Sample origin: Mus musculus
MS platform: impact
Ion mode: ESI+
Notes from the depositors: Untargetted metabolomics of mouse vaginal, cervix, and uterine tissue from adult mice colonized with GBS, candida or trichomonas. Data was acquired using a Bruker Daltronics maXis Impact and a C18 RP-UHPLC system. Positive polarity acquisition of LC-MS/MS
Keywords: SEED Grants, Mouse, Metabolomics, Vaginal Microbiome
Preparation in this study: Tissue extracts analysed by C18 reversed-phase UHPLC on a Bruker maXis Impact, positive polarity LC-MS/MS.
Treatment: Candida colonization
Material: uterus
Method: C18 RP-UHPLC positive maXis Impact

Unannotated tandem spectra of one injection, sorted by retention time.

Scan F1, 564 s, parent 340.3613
strong (>30%): 340.360
medium (5-30%): 88.077 338.343
weak (<5%): 296.156

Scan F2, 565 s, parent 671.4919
strong (>30%): 671.491
medium (5-30%): 668.785 669.121 669.453 335.225 311.298 669.788
weak (<5%): 668.471 184.075

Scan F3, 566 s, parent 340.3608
strong (>30%): 340.361
medium (5-30%): 88.077
weak (<5%): 338.344

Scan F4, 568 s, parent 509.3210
strong (>30%): 509.321
medium (5-30%): 508.591 509.593

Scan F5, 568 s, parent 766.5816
strong (>30%): 184.075
medium (5-30%): 707.508 766.585 627.546 146.984 185.077 708.509 709.524 86.099 186.079
weak (<5%): 763.608 561.537 710.521 628.550 756.567 754.540 226.956 583.518

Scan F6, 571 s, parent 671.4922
strong (>30%): 671.493
medium (5-30%): 669.478 335.221
weak (<5%): 391.250 311.295 283.267 668.628 669.422 531.378

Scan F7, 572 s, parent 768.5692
strong (>30%): 184.075
medium (5-30%): 146.983 627.542 766.581 707.511 708.509 709.513 185.079 628.548
weak (<5%): 561.532 341.313 226.951 756.559 710.528 583.514 86.098 597.491 766.510

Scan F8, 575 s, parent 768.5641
strong (>30%): 184.075 627.543
medium (5-30%): 146.983 628.544 766.583 341.308 707.506 766.512 766.182 766.854 708.513 709.511 185.077
weak (<5%): 721.491 342.312 86.099 710.527 756.558

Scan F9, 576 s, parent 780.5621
strong (>30%): 146.983 184.075 780.561 721.486 597.493
medium (5-30%): 723.500 599.507 722.491 575.510 598.496 577.526 724.504 576.514 86.098 600.512 164.994
weak (<5%): 578.528 185.079

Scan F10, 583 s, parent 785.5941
strong (>30%): 184.075 146.983
medium (5-30%): 782.575 599.506 723.500 783.579 577.525 724.503 600.511
weak (<5%): 185.078 729.492 86.097 578.528 598.496 164.993 785.599 722.490 725.509

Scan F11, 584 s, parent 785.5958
strong (>30%): 184.075
medium (5-30%): 146.983 782.572 723.500 599.507 783.578 577.526 724.504 185.077 600.510
weak (<5%): 86.098 729.493 785.592 598.496 578.531 781.564 722.490

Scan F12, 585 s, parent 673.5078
strong (>30%): 673.507
medium (5-30%): 670.481 671.480 335.221 669.488
weak (<5%): 391.247 339.288 670.412 670.553

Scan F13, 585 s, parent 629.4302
strong (>30%): 629.428
medium (5-30%): 283.265 226.952

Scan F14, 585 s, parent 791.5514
strong (>30%): 184.075
medium (5-30%): 146.982 788.568 729.492 730.495 164.009 649.527 789.571 185.078 747.502 791.550 780.556
weak (<5%): 86.098 279.271 120.968 605.498 186.081 627.545

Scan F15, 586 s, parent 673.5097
strong (>30%): 673.510
medium (5-30%): 670.479 335.229 671.494
weak (<5%): 391.248 226.955 585.532 333.206 671.405

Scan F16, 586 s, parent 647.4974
strong (>30%): 647.496
medium (5-30%): 644.437 644.104 644.773 335.227
weak (<5%): 391.251 645.099 645.435 645.514

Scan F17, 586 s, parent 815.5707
strong (>30%): 184.074 815.572
medium (5-30%): 755.512 812.520 146.983 813.534 812.606 86.097 185.079 756.519
weak (<5%): 757.516 759.476 627.552 629.543 780.559 125.001 186.080 628.549

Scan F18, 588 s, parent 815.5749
strong (>30%): 184.075 815.572
medium (5-30%): 755.507 146.982 812.528 813.536 185.078 756.514 631.519
weak (<5%): 811.618 780.561 812.609 628.553 721.487 757.518 186.080 609.530 125.001

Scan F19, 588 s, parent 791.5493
strong (>30%): 184.074
medium (5-30%): 729.495 146.983 788.565 730.495 789.569 649.521 185.079 164.010 747.499 86.096 780.559 279.271
weak (<5%): 605.496 731.499 791.553 733.520 650.526

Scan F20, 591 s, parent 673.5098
strong (>30%): 673.507
medium (5-30%): 335.221
weak (<5%): 391.250 671.492 339.294 559.405 336.226 158.965

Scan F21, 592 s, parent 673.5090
strong (>30%): 673.509
medium (5-30%): 335.221 391.251
weak (<5%): 671.486 336.230 339.293 265.965 653.949 392.249 559.400 670.490 533.392

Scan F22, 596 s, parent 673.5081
strong (>30%): 671.492 673.506
medium (5-30%): 335.223 333.210
weak (<5%): 389.242 390.232 670.466 265.963 339.293 671.704

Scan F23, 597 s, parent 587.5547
strong (>30%): 587.555
medium (5-30%): 585.399 585.733
weak (<5%): 90.978 226.956

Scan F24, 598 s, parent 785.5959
strong (>30%): 184.075
medium (5-30%): 146.983 782.575 723.500 599.506 783.577
weak (<5%): 185.077 577.527 729.492 724.501 785.596 600.511 124.999 86.097

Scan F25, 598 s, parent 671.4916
strong (>30%): 671.495
medium (5-30%): 283.264 389.232 311.298 333.205 648.771 226.949
weak (<5%): 390.239 129.989 284.270

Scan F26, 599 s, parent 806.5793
strong (>30%): 146.983 184.075 806.575 623.509 747.502
medium (5-30%): 624.510 748.507 601.527 625.520 602.529 86.098 804.569 749.515 621.493 603.539 745.489 164.995 185.078

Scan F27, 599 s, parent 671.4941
strong (>30%): 671.493
medium (5-30%): 226.949 333.211 283.262 648.771
weak (<5%): 265.963 334.207 649.118 649.442 668.626 339.293 311.300 389.234

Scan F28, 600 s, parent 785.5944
strong (>30%): 184.075
medium (5-30%): 146.983 782.575 723.500 599.506 185.078 783.579
weak (<5%): 729.490 577.523 785.596 724.503 86.098 600.508

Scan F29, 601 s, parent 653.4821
strong (>30%): 653.484
medium (5-30%): 317.212 373.235 226.956 318.212
weak (<5%): 337.280 634.099 216.928

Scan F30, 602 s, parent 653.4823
strong (>30%): 653.480
medium (5-30%): 317.211 226.954 373.238 634.093 650.452 283.265
weak (<5%): 318.216

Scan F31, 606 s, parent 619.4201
strong (>30%): 619.422 540.010
medium (5-30%): 477.996 558.025 158.966 415.982 455.996 617.457 218.922 413.969

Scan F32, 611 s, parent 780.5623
strong (>30%): 184.074 146.982 780.561
medium (5-30%): 721.482 597.495 722.484 599.507 723.501 575.506 598.496 86.097 577.531 576.518 600.509
weak (<5%): 226.954 164.995 724.512 185.079

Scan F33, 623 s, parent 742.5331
strong (>30%): 283.267 742.533 255.233 311.296 340.322
medium (5-30%): 184.072 226.953 265.964 603.538 284.270 341.331 256.238 312.291 639.391 380.324 368.362 216.925 618.552

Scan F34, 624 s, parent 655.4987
strong (>30%): 655.499
medium (5-30%): 317.213 226.953 216.924 373.240 158.965 90.978 653.458 653.780 265.961 318.216
weak (<5%): 243.943

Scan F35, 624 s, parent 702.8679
strong (>30%): 226.954
medium (5-30%): 158.966 265.964 699.429 184.073 700.420 362.930 216.927 699.502 90.977 294.943
weak (<5%): 430.916 227.955

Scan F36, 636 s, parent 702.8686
strong (>30%): 226.953
medium (5-30%): 158.965 362.930 184.075 430.917 265.964 90.978 294.941
weak (<5%): 227.957 216.921 197.975

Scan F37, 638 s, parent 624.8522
strong (>30%): 622.034
medium (5-30%): 226.953 216.923 623.034 158.964 540.009 90.977 218.922
weak (<5%): 352.899 477.986 558.027 243.952 475.988 265.964 455.991 393.973 129.990

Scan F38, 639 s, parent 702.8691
strong (>30%): 226.953
medium (5-30%): 158.965 362.929 265.964 90.976
weak (<5%): 430.918 227.955 294.940 216.926 700.982

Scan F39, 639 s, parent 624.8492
strong (>30%): 622.034 226.952
medium (5-30%): 623.033 216.923 158.965 540.007 218.923 90.979
weak (<5%): 558.021 352.901 477.999 331.957 621.432 455.990 265.969

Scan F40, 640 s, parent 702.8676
strong (>30%): 226.952
medium (5-30%): 158.965 362.926 265.962 90.978 184.073 430.918 227.955 216.921 294.936
weak (<5%): 146.984

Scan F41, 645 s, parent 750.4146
strong (>30%): 709.386 711.388 710.389
medium (5-30%): 712.388 226.952
weak (<5%): 713.383 361.278 216.925 158.966 693.357 265.965 709.257 352.898 184.076

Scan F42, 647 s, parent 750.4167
strong (>30%): 709.387 711.387 710.389
medium (5-30%): 712.390 226.952
weak (<5%): 216.924 713.402 361.277 158.966

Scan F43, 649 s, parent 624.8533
strong (>30%): 622.035 226.953
medium (5-30%): 216.925 623.040 158.964 218.922 540.013 90.977 265.962 129.988 558.016
weak (<5%): 352.900 420.883 80.949 622.975 560.508

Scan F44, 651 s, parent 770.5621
strong (>30%): 226.953 770.562 311.296 283.263
medium (5-30%): 340.326 312.298 368.357 362.928 430.919 265.964 158.966 369.359 90.978 294.941 164.008 184.073 646.573
weak (<5%): 380.311

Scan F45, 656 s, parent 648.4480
strong (>30%): 648.449
medium (5-30%): 226.953 158.964 129.988 265.965 441.295 216.925 243.941 291.120

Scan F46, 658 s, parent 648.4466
strong (>30%): 648.449
medium (5-30%): 226.953 158.963 129.988 216.923
weak (<5%): 200.955 437.291 265.963

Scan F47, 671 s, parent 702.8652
strong (>30%): 226.952
medium (5-30%): 158.965 362.928 265.964 90.977 227.955 430.915
weak (<5%): 129.987 294.936 184.074 563.521

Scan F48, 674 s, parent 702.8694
strong (>30%): 226.953
medium (5-30%): 158.965 362.929 294.940
weak (<5%): 90.976 265.963 682.470 430.914 129.990 227.952 197.977 216.922

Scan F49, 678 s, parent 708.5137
strong (>30%): 607.395 551.332 663.457 495.268 664.459 608.398 552.336
medium (5-30%): 496.272 265.965 226.954 665.462 609.398 158.961 607.331 495.219 439.206
weak (<5%): 553.340 708.508

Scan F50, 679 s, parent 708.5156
strong (>30%): 607.394 551.332 663.457 495.269 608.397 664.463 552.336
medium (5-30%): 496.271 439.205 665.460 226.953 609.396 158.965 265.959 497.273 553.329
weak (<5%): 495.203 129.988

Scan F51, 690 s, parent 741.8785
strong (>30%): 265.963 226.950
medium (5-30%): 362.927 129.986 401.940 158.965 197.975 266.964 599.505 336.930 90.978 200.952

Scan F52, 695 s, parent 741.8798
strong (>30%): 226.952 265.963
medium (5-30%): 197.973 158.965 90.977 129.987 401.937 362.929 469.925 266.966 227.957 430.920 600.504 200.952

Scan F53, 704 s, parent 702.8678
strong (>30%): 226.951
medium (5-30%): 158.964 362.929 90.977 294.940 430.915
weak (<5%): 227.956 265.963

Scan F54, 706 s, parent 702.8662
strong (>30%): 226.951
medium (5-30%): 158.964 362.926 430.918 294.938 265.962
weak (<5%): 90.976 227.956

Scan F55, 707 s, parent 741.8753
strong (>30%): 265.963 226.952 129.988
medium (5-30%): 158.964 401.937 362.928 197.975 266.963 469.920 265.920
weak (<5%): 430.917 200.952

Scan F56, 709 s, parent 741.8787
strong (>30%): 265.962 226.951
medium (5-30%): 129.987 158.964 401.935 362.929 197.975 90.977 294.942 430.914 469.926 266.972
weak (<5%): 599.506 313.273 336.928

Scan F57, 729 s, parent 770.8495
strong (>30%): 226.950 184.073
medium (5-30%): 362.924 164.007 430.913 768.583 709.518 146.981 158.965 627.535 727.467 731.502 710.513 294.938 563.537 120.965 185.078 629.560

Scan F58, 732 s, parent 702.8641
strong (>30%): 226.951
medium (5-30%): 158.964 362.926 430.914 90.976 294.939
weak (<5%): 184.073 227.954
